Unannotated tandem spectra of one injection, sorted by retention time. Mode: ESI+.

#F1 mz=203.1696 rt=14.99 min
strong (>30%): 105.0693 91.0539 109.1011 67.0547 147.1175 119.0858
medium (5-30%): 93.0698 81.0702 95.0868 107.0853 79.0534 133.0963 131.0842 132.1107

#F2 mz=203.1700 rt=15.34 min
strong (>30%): 105.0690 119.0865 95.0843 81.0695 147.1172
medium (5-30%): 91.0528 93.0709 107.0882 133.0993 67.0540 79.0517 109.1008 145.1031 69.0701

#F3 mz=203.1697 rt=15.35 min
strong (>30%): 105.0695 119.0844 147.1150 67.0536 95.0839 91.0538
medium (5-30%): 133.1013 81.0694 109.1004 93.0696 106.0703 107.0855 161.1316 121.0988

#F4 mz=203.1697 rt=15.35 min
strong (>30%): 105.0704 119.0842 147.1157 81.0692 91.0524 95.0853
medium (5-30%): 93.0664 133.1001 67.0553 109.1027 131.0828 121.1013 107.0865 69.0690

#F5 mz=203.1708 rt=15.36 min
strong (>30%): 105.0697 119.0848 91.0548 147.1170 133.1022 95.0852 81.0697
medium (5-30%): 109.1010 161.1313 121.1021 107.0852 67.0535 79.0536 93.0710

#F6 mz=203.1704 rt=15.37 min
strong (>30%): 105.0700 119.0851 91.0539 95.0855 147.1163 93.0704 81.0688
medium (5-30%): 67.0529 133.0996 121.1008 109.0998 107.0858 79.0544 69.0693

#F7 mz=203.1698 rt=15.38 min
strong (>30%): 105.0693 119.0841 147.1165 81.0696 91.0541
medium (5-30%): 133.1003 109.1012 67.0529 79.0536 95.0847 93.0693 107.0843 161.1300 121.0989

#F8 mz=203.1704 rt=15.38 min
strong (>30%): 105.0690 147.1197 119.0858 81.0701 95.0853 91.0537 133.1033
medium (5-30%): 107.0838 93.0700 69.0680 161.1297 79.0544 109.1016 121.1009

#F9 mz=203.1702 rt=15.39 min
strong (>30%): 105.0705 147.1159 119.0841 91.0530 81.0698 133.0997 95.0847
medium (5-30%): 93.0697 107.0850 67.0546 109.1015 121.1007 79.0543 161.1339

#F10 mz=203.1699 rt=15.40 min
strong (>30%): 105.0687 147.1154 119.0845 81.0696 91.0540 95.0850 79.0524 133.1003
medium (5-30%): 93.0710 107.0836 161.1307 109.1016 67.0543 106.0731

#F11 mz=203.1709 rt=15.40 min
strong (>30%): 105.0701 147.1180 119.0863 91.0538 109.1001 133.1025 67.0537 161.1335
medium (5-30%): 81.0701 107.0854 95.0835 93.0713 79.0547 69.0687

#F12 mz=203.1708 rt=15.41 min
strong (>30%): 105.0689 119.0853 147.1169 91.0536 81.0690 133.1001
medium (5-30%): 95.0860 67.0532 93.0684 109.1021 79.0558 161.1331 107.0843 121.1010

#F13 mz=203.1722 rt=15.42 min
strong (>30%): 105.0690 147.1165 119.0842 91.0532 81.0698 133.0998 93.0682
medium (5-30%): 95.0860 67.0551 121.0988 109.1014 161.1320 107.0831 69.0696

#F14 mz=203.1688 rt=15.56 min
strong (>30%): 105.0685 119.0848 133.1022 95.0859 81.0684 147.1171
medium (5-30%): 91.0525 109.1036 67.0543 107.0869 93.0699 123.1145 121.1004 117.0707

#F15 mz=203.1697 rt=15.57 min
strong (>30%): 105.0692 81.0686 119.0842 147.1150 133.0998 95.0867 107.0851 93.0687
medium (5-30%): 91.0519 121.1006 67.0536 109.1030 145.1009 79.0531

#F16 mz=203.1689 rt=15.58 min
strong (>30%): 105.0695 119.0853 81.0681
medium (5-30%): 147.1156 133.1023 91.0539 93.0710 95.0856 109.0999 67.0547 107.0850 161.1294 145.1008 79.0533

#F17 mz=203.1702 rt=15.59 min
strong (>30%): 105.0696 109.1000 119.0860 147.1158 95.0844 133.0990 91.0547 93.0684 107.0833 81.0703
medium (5-30%): 67.0536 121.1040 145.1030 79.0534

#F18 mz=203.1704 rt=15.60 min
strong (>30%): 105.0694 119.0844 95.0852 81.0690 91.0536 147.1171 93.0696 133.1032 107.0858
medium (5-30%): 109.1020 67.0559 79.0548 106.0737 131.0859

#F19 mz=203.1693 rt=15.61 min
strong (>30%): 105.0695 119.0842 91.0538 147.1147 95.0847 81.0680 133.0997
medium (5-30%): 109.1009 107.0872 93.0708 79.0540 121.0989 161.1326 145.0995

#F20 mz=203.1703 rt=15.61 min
strong (>30%): 105.0689 119.0845 95.0852 91.0546 81.0695 93.0703 147.1168 133.1011 67.0539 107.0857 109.1019 79.0531
medium (5-30%): 121.1005 148.1193

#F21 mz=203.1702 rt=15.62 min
strong (>30%): 105.0707 95.0849 119.0846 81.0691 91.0557 147.1160 107.0855 133.0997 67.0528 93.0696 109.1008 79.0549
medium (5-30%): 121.1019 123.1160

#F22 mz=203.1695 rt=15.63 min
strong (>30%): 105.0697 95.0846 93.0701 133.1009 119.0855 91.0538 147.1147 81.0688 109.0991 107.0843 79.0529
medium (5-30%): 67.0534 121.1010 123.1131

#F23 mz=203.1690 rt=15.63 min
strong (>30%): 105.0694 93.0695 119.0839 95.0842 91.0546 133.1003 147.1173 109.1003 81.0703 67.0531
medium (5-30%): 107.0857 69.0695 131.0837 79.0547

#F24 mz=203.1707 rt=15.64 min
strong (>30%): 105.0696 95.0857 119.0851 147.1158 109.1006 91.0535 133.1011 67.0535 93.0703 81.0693
medium (5-30%): 107.0835 79.0529 121.0991 161.1284

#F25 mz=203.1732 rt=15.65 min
strong (>30%): 105.0694 119.0858 91.0552 147.1165 107.0853 95.0858 109.1019 79.0536 81.0697 133.1026 93.0692 67.0533
medium (5-30%): 77.0372 69.0694

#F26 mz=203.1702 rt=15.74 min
strong (>30%): 105.0690 119.0844 91.0533 147.1150 95.0833 81.0697 107.0861 109.1004 93.0713 67.0532 79.0530 133.1011
medium (5-30%): 121.1015 131.0879

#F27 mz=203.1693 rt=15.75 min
strong (>30%): 105.0700 81.0697 91.0539 95.0851 119.0875 147.1150 93.0695 133.1016 109.1019 107.0859 79.0536
medium (5-30%): 67.0544 123.1154 121.1030

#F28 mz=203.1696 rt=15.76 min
strong (>30%): 105.0697 81.0696 119.0850 91.0550 147.1167 109.1001 95.0851 133.1010 93.0706 79.0536 67.0548 123.1167
medium (5-30%): 69.0692 117.0681

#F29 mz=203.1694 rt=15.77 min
strong (>30%): 105.0694 119.0859 81.0690 91.0545 133.1020 109.1012 67.0543 93.0704 95.0859 107.0843
medium (5-30%): 121.0995 79.0550 147.1183 123.1156

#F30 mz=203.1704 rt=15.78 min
strong (>30%): 105.0693 91.0536 119.0837 147.1165 81.0698 95.0865 107.0840 109.1003 133.1007 67.0546 93.0682 79.0541
medium (5-30%): 123.1159 121.1011

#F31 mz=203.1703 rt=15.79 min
strong (>30%): 105.0689 91.0541 119.0844 81.0698 147.1161 109.1017 133.0995 95.0853 79.0534
medium (5-30%): 67.0539 107.0848 93.0705 123.1179 121.1010

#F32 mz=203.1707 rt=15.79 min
strong (>30%): 105.0697 95.0851 119.0849 81.0695 93.0695 133.1021 91.0548 67.0526 79.0535
medium (5-30%): 109.1010 121.1011 147.1164 123.1139 107.0843

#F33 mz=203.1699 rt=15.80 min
strong (>30%): 105.0694 81.0687 91.0538 147.1156 119.0845 95.0854 109.1000 107.0838 67.0538 133.1009 93.0692
medium (5-30%): 79.0533 123.1183 121.1040

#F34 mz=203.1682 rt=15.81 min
strong (>30%): 105.0695 119.0862 81.0695 91.0535 147.1151 93.0682 95.0845 133.1012
medium (5-30%): 109.1015 107.0846 123.1168 79.0543 67.0533 121.1008

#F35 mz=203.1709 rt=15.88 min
strong (>30%): 105.0689 119.0861 147.1154 133.1013 81.0690 95.0853 91.0544 107.0839
medium (5-30%): 93.0692 109.1011 161.1304 67.0555 69.0686 121.1009

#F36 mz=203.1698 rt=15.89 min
strong (>30%): 105.0695 147.1167 119.0856 91.0536 133.1006 81.0693
medium (5-30%): 95.0854 67.0536 107.0848 109.1003 79.0542 93.0707 161.1314 106.0726

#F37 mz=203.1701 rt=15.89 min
strong (>30%): 105.0694 119.0844 147.1161 91.0539 133.1007 95.0855
medium (5-30%): 81.0695 93.0692 67.0541 107.0847 109.1009 79.0542 161.1340 121.1008

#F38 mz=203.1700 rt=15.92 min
strong (>30%): 105.0696 147.1163 119.0847 133.1010 91.0538
medium (5-30%): 95.0853 81.0697 93.0697 67.0535 107.0852 109.1009 161.1315 79.0539 121.1004

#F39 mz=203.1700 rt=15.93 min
strong (>30%): 105.0699 147.1167 119.0855 133.1008 91.0541
medium (5-30%): 95.0851 81.0694 93.0691 109.1009 107.0852 67.0537 161.1322 79.0542 121.1009

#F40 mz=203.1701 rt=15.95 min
strong (>30%): 105.0697 147.1164 119.0854 133.1006 91.0539
medium (5-30%): 95.0851 81.0695 93.0696 67.0542 109.1006 161.1324 107.0852 79.0543 145.1004

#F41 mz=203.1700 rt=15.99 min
strong (>30%): 105.0694 147.1165 119.0848 91.0543 133.1006
medium (5-30%): 95.0851 81.0695 67.0539 93.0695 109.1004 107.0846 79.0538 161.1326 121.1007

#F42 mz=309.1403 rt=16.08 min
strong (>30%): 240.0769
medium (5-30%): 281.1503 212.0812 241.0816 228.0793 95.0846 199.0791 201.0860 229.0805 213.0887 222.1395 247.1397 225.0443 242.0849

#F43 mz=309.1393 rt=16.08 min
strong (>30%): 240.0766
medium (5-30%): 281.1540 241.0803 212.0855 95.0829 229.0845 197.0561 282.1536 169.0557
weak (<5%): 187.0719 81.0695 265.1288 198.1356 228.0837

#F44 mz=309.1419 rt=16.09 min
strong (>30%): 240.0768
medium (5-30%): 281.1502 241.0836 228.0786 212.0828 95.0871 282.1625 211.0685 213.0939 229.0771
weak (<5%): 242.0840 197.0613 184.0900 195.0761

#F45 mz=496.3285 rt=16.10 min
strong (>30%): 184.0722 104.1069
medium (5-30%): 86.0953 478.3111 479.3362 219.1806 195.1057

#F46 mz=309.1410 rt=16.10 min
strong (>30%): 240.0776
medium (5-30%): 281.1534 212.0843 241.0796 215.0742 95.0852
weak (<5%): 211.0783 83.0105 95.0484 169.0649 235.1503 213.1106 229.0817 220.1269

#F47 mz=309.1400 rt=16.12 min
strong (>30%): 240.0786
medium (5-30%): 241.0851 281.1550 212.0845
weak (<5%): 239.1021 83.0136 213.0985 215.0721 228.0788 197.0532 228.1289 282.1990 195.0730 229.0888

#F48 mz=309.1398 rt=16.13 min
strong (>30%): 240.0766
medium (5-30%): 241.0797 281.1495 212.0835 229.0876
weak (<5%): 282.1535 95.0833 228.1078 254.0902 187.0723 211.0740 263.1512 231.1111 83.0124

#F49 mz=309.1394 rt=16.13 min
strong (>30%): 240.0754
medium (5-30%): 241.0826 212.0823 281.1527 282.1497 215.0726
weak (<5%): 169.0647 229.0831 187.0691 95.0855 112.9024 225.0579 291.1319 226.1246

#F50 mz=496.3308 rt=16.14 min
strong (>30%): 184.0739 104.1069 496.3372
medium (5-30%): 258.1087 105.1074 86.0974
weak (<5%): 478.3252 478.3976 245.1146 313.2752 479.3185 60.0836 477.1701

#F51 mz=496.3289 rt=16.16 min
strong (>30%): 184.0723 104.1069
medium (5-30%): 86.0955 258.1235 478.3266 105.1075
weak (<5%): 185.0764 313.2987 278.1346 186.0755

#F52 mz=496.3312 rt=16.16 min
strong (>30%): 184.0735 104.1064 496.3359
medium (5-30%): 478.3306 86.0970 258.1097 185.0719
weak (<5%): 105.1134 185.1047 313.2754 87.0943 67.0538 159.1902 479.3286

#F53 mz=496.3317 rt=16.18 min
strong (>30%): 184.0727 104.1063 496.3373
medium (5-30%): 185.0792 478.3268 86.0970
weak (<5%): 105.1119 258.1100 125.0282 125.0750 237.1608

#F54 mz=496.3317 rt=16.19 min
strong (>30%): 184.0720 104.1060 496.3358
medium (5-30%): 478.3244 185.0751 258.1102 86.0955
weak (<5%): 124.9990 479.3252 105.1078 313.2709 203.1750 313.3727 259.1192

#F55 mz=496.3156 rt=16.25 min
strong (>30%): 184.0727 104.1061
weak (<5%): 478.3376 185.0758 86.0931 105.1096 313.2737

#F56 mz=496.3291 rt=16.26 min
strong (>30%): 184.0726 104.1066
medium (5-30%): 478.3306 185.0748 105.1127
weak (<5%): 86.0936 60.0805 258.1106 173.1238

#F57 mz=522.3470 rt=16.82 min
strong (>30%): 184.0725 104.1101
medium (5-30%): 86.1009 110.0708 302.1094 105.1102 159.1110

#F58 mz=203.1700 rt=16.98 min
strong (>30%): 105.0692 95.0847 93.0696 119.0848 81.0691 107.0844 147.1174 109.0997 91.0536 121.1009 79.0534 67.0535
medium (5-30%): 161.1325 133.0989

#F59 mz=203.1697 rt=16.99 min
strong (>30%): 95.0856 105.0698 119.0845 93.0688 91.0540 147.1156 107.0867 109.1009 81.0692 121.1007 67.0531 133.1013 79.0534
medium (5-30%): 161.1346

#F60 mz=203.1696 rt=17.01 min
strong (>30%): 105.0693 95.0858 147.1165 119.0848 91.0532 81.0689 93.0706 107.0842 109.1009 67.0539 133.1007 79.0544 161.1315 121.1000

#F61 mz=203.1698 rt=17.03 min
strong (>30%): 105.0696 119.0852 95.0852 147.1160 109.1001 107.0846 93.0695 81.0692 91.0539 133.1007
medium (5-30%): 67.0543 161.1321 79.0541 121.1005

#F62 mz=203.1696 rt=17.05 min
strong (>30%): 105.0693 119.0848 95.0853 147.1170 93.0695 107.0848 91.0538 81.0693 109.1009 133.1007
medium (5-30%): 67.0534 121.1012 161.1333 79.0540

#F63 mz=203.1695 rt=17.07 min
strong (>30%): 105.0693 95.0851 119.0849 147.1166 109.1006 91.0544 93.0698 81.0692 67.0542 107.0854
medium (5-30%): 133.1008 121.1002 161.1318 79.0535

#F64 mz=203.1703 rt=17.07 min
strong (>30%): 105.0700 95.0849 119.0859 147.1169 107.0857 93.0694 109.1006 91.0537 81.0690 133.1016 67.0547 161.1316 121.0997
medium (5-30%): 79.0542

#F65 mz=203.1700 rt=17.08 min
strong (>30%): 105.0696 95.0851 147.1156 119.0853 93.0696 107.0850 109.1003 81.0700 67.0541 91.0540 133.0999 79.0538
medium (5-30%): 161.1315 121.1001

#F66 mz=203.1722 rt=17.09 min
strong (>30%): 105.0702 119.0864 95.0858 109.1010 147.1167 81.0686 107.0854 93.0692 91.0547 133.1007
medium (5-30%): 67.0542 161.1322 79.0539 121.1006

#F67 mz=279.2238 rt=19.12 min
strong (>30%): 95.0851 81.0695 67.0547 109.0998
medium (5-30%): 123.1159 107.0844 79.0528 96.0879 135.1151 121.0995 83.0837 119.0862 65.0382 68.0576

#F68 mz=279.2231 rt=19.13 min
strong (>30%): 95.0846 81.0697 67.0540 109.1012 123.1132
medium (5-30%): 93.0702 96.0874 121.1023 119.0820 137.1420 173.1280 79.0520 131.0836 107.0849

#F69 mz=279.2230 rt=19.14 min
strong (>30%): 81.0696 67.0536 95.0846 109.1001
medium (5-30%): 123.1170 135.1138 79.0530 137.1323 85.0656 93.0685 110.1003 121.1014 69.0684 83.0856

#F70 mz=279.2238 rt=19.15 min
strong (>30%): 81.0690 67.0537 95.0855 109.1022
medium (5-30%): 79.0539 107.0906 123.1145 121.0979 65.0392 97.1032 122.0996 69.0714 85.0247 137.1317

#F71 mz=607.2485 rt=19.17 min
strong (>30%): 607.2512
medium (5-30%): 579.2453

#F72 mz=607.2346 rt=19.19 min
strong (>30%): 547.2299 548.2237

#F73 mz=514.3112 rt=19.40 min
strong (>30%): 195.1010 85.0650
medium (5-30%): 177.0883 196.1156 303.1966 131.0851 149.0936 159.0845 161.1407 197.1351 303.2449

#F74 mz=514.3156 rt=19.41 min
strong (>30%): 195.1026 177.0884
medium (5-30%): 85.0639 196.1037 159.0832 131.0864 304.2436 203.1844 149.0952
weak (<5%): 204.1768 303.2056 497.2969 97.0293 291.1760

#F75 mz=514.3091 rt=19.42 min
strong (>30%): 195.1005 177.0875
medium (5-30%): 85.0639 196.1121 285.1771 159.0899 293.0965 133.1001 203.1776
weak (<5%): 131.0879 215.2173 496.4034 134.1295 149.0926

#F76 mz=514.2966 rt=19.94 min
strong (>30%): 203.1796
medium (5-30%): 147.1180 204.1808 175.1514 109.1107 95.0946 123.1153 278.1166 105.0665 119.0984 107.0853 121.1028 161.1324 81.0673

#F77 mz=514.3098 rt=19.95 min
strong (>30%): 203.1783 147.1156
medium (5-30%): 204.1814 175.1465 295.1204 109.1012 95.0890 277.1000 121.1070 134.0962 119.0934 91.0498 148.1163 195.1019

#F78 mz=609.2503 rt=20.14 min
strong (>30%): 591.2543 592.2540

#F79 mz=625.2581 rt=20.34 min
strong (>30%): 625.2647
medium (5-30%): 538.2631 335.2551 607.2795 581.2314 473.3899
weak (<5%): 336.2865

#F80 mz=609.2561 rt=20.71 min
strong (>30%): 591.2595 592.2604
medium (5-30%): 531.2375 559.2149 591.4223 550.2346 593.2763 532.2240 560.2262
weak (<5%): 577.2688

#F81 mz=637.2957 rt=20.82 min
strong (>30%): 637.2979 581.2397
medium (5-30%): 582.2325
weak (<5%): 393.0881 581.4911 581.4264 525.1765 589.5004

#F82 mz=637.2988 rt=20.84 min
strong (>30%): 637.3028 581.2401
medium (5-30%): 582.2462 525.1837 393.0737 313.2006 583.2401
weak (<5%): 159.1090 532.5983

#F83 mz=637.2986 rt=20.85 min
strong (>30%): 637.3062 581.2399 582.2401
medium (5-30%): 525.1732 526.2109 581.4074 309.1370
weak (<5%): 337.0169 469.2077

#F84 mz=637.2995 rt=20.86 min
strong (>30%): 637.3011 581.2385 582.2469
medium (5-30%): 525.1718 583.2322 526.1652
weak (<5%): 278.2157

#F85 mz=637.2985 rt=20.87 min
strong (>30%): 637.2971 581.2325
medium (5-30%): 582.2374 525.1816 581.4360
weak (<5%): 310.2327 583.2467

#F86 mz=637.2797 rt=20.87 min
strong (>30%): 581.2452 582.2416
medium (5-30%): 525.1828 393.1098 526.1727 337.0131 506.2484 583.2476

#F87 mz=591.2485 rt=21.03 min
strong (>30%): 583.5981

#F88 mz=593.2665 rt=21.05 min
strong (>30%): 593.2720
medium (5-30%): 591.2574
weak (<5%): 195.1194

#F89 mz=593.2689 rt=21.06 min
strong (>30%): 593.2682
weak (<5%): 591.2579 533.2625

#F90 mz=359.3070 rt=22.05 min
strong (>30%): 71.0856 85.1001 95.0857 81.0695 97.1011 109.0998 83.0847
medium (5-30%): 69.0708 99.1148 341.3072 111.1168 67.0523 123.1239 267.2708

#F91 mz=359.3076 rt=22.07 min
strong (>30%): 71.0856 85.1012 95.0855 81.0684 109.1003 83.0855
medium (5-30%): 267.2653 97.1009 67.0537 111.1180 99.1181 69.0697 341.3026 123.1154

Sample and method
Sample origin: Eremophila crassifolia
Instrument: micrOTOF-Q II
Study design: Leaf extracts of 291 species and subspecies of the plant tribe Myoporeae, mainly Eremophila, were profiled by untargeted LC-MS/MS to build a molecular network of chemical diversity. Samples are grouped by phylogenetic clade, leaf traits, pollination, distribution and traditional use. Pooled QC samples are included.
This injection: material: leaf extract; phylogenetic clade: ag; setting: southeastern temperate
Project: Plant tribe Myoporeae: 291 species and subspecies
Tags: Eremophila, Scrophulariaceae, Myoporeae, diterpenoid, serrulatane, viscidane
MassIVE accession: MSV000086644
